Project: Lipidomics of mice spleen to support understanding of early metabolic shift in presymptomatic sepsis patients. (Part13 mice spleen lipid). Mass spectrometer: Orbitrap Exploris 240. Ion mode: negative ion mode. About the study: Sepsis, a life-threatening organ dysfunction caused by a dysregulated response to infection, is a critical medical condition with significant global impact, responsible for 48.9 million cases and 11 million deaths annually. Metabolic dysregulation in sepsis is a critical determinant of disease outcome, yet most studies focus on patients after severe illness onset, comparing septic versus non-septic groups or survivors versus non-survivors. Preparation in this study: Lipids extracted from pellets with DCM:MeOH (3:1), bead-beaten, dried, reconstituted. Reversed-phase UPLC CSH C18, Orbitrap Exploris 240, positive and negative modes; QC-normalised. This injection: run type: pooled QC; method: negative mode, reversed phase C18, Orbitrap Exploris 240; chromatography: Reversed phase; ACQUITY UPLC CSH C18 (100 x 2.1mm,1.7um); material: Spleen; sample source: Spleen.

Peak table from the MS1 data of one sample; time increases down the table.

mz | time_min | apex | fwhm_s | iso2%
783.096 | 3.76 | 2.3e6 | 6 | 59
710.170 | 3.76 | 1.8e6 | 4 | -
391.091 | 3.76 | 1.1e6 | 4 | -
855.056 | 3.76 | 8.4e5 | 4 | -
825.062 | 3.76 | 8.2e5 | 5 | -
823.062 | 3.76 | 7.8e5 | 16 | -
850.123 | 3.76 | 6.7e5 | 8 | -
773.186 | 3.76 | 5.0e5 | 6 | -
745.117 | 3.77 | 1.6e6 | 4 | 56
857.057 | 3.77 | 1.1e6 | 5 | 90
813.033 | 3.77 | 1.0e6 | 18 | -
826.062 | 3.77 | 8.3e5 | 5 | -
763.158 | 3.77 | 8.1e5 | 6 | -
505.052 | 3.77 | 6.3e5 | 6 | -
1463.236 | 3.77 | 6.0e5 | 6 | -
854.059 | 3.77 | 5.6e5 | 4 | -
445.084 | 3.78 | 2.4e6 | 6 | 28
373.045 | 3.78 | 8.9e5 | 8 | -
775.067 | 3.78 | 8.7e5 | 8 | -
655.068 | 3.78 | 8.2e5 | 6 | -
774.068 | 3.78 | 7.9e5 | 8 | -
565.109 | 3.79 | 1.3e6 | 4 | 36
443.247 | 3.79 | 8.6e5 | 4 | -
849.123 | 3.79 | 6.2e5 | 10 | -
493.070 | 3.79 | 5.7e5 | 3 | -
748.166 | 3.79 | 5.0e5 | 8 | -
868.130 | 3.80 | 2.9e5 | 5 | -
715.126 | 3.81 | 2.4e6 | 4 | 46
655.159 | 3.81 | 1.2e6 | 8 | -
645.130 | 3.81 | 1.1e6 | 3 | 70
1348.243 | 3.81 | 5.1e5 | 4 | 38
754.076 | 3.83 | 5.8e5 | 6 | 59
870.047 | 3.83 | 3.2e5 | 11 | -
1346.245 | 3.83 | 2.9e5 | 3 | -
804.140 | 3.84 | 6.9e5 | 14 | -
227.494 | 3.84 | 4.8e5 | 4 | -
808.037 | 3.85 | 2.7e6 | 19 | 108
828.095 | 3.85 | 2.4e6 | 11 | 47
812.033 | 3.85 | 1.6e6 | 19 | -
733.065 | 3.86 | 3.0e5 | 5 | -
731.067 | 3.87 | 5.4e5 | 5 | -
844.015 | 3.87 | 2.6e5 | 9 | -
505.051 | 3.88 | 1.0e6 | 5 | 35
641.107 | 3.88 | 8.3e5 | 4 | 41
685.151 | 3.88 | 7.0e5 | 5 | -
667.141 | 3.88 | 6.3e5 | 5 | 36
686.152 | 3.88 | 5.0e5 | 4 | -
821.117 | 3.88 | 4.1e5 | 5 | 65
687.150 | 3.88 | 3.9e5 | 4 | -
721.128 | 3.89 | 1.7e6 | 3 | 87
748.146 | 3.89 | 1.4e6 | 4 | 51
846.012 | 3.90 | 3.4e5 | 12 | -
814.033 | 3.91 | 4.3e5 | 15 | -
793.985 | 3.91 | 2.8e5 | 5 | 93
804.014 | 3.92 | 4.1e5 | 6 | 68
841.502 | 3.93 | 1.0e6 | 5 | 16
721.147 | 3.93 | 6.9e5 | 4 | -
705.097 | 3.93 | 4.2e5 | 8 | 77
831.094 | 3.96 | 2.1e6 | 5 | 48
783.114 | 3.96 | 1.0e6 | 5 | -
719.119 | 3.96 | 6.6e5 | 4 | -
850.017 | 3.96 | 5.4e5 | 4 | 68
839.990 | 3.96 | 5.1e5 | 3 | 106
1443.189 | 3.96 | 3.7e5 | 3 | 85
732.116 | 3.96 | 3.7e5 | 5 | 49
736.017 | 3.98 | 4.0e5 | 5 | 44
734.018 | 3.98 | 4.0e5 | 5 | -
797.126 | 4.02 | 4.8e5 | 5 | -
867.517 | 4.02 | 2.8e5 | 3 | -
849.110 | 4.03 | 1.2e6 | 5 | 69
743.139 | 4.03 | 1.2e6 | 4 | -
875.143 | 4.03 | 5.5e5 | 5 | 62
798.126 | 4.03 | 4.3e5 | 5 | -
444.106 | 4.03 | 2.9e5 | 4 | -
993.381 | 4.03 | 2.8e5 | 4 | 81
446.103 | 4.03 | 2.7e5 | 4 | -
667.141 | 4.04 | 2.6e6 | 4 | 45
202.079 | 4.04 | 2.1e6 | 5 | -
821.116 | 4.04 | 1.6e6 | 4 | 59
744.138 | 4.04 | 1.2e6 | 4 | 41
203.087 | 4.04 | 5.3e5 | 5 | -
523.060 | 4.04 | 4.6e5 | 4 | 28
711.148 | 4.04 | 4.4e5 | 5 | 78
1372.311 | 4.04 | 3.8e5 | 4 | 78
782.073 | 4.04 | 3.2e5 | 4 | -
936.108 | 4.04 | 3.0e5 | 7 | 37
1371.309 | 4.04 | 2.7e5 | 3 | -
663.089 | 4.04 | 2.6e5 | 3 | -
920.033 | 4.05 | 2.7e5 | 4 | 65
817.502 | 4.06 | 1.9e6 | 5 | 18
725.122 | 4.08 | 2.3e6 | 18 | -
731.159 | 4.08 | 1.1e6 | 3 | 60
935.108 | 4.08 | 3.7e5 | 8 | -
903.152 | 4.10 | 7.7e5 | 4 | 73
922.077 | 4.10 | 5.7e5 | 5 | 103
932.105 | 4.10 | 3.3e5 | 5 | 63
1420.263 | 4.11 | 4.2e5 | 4 | -
604.462 | 4.11 | 2.7e5 | 5 | -
808.036 | 4.12 | 2.5e6 | 5 | 110
611.133 | 4.12 | 3.3e5 | 5 | 42
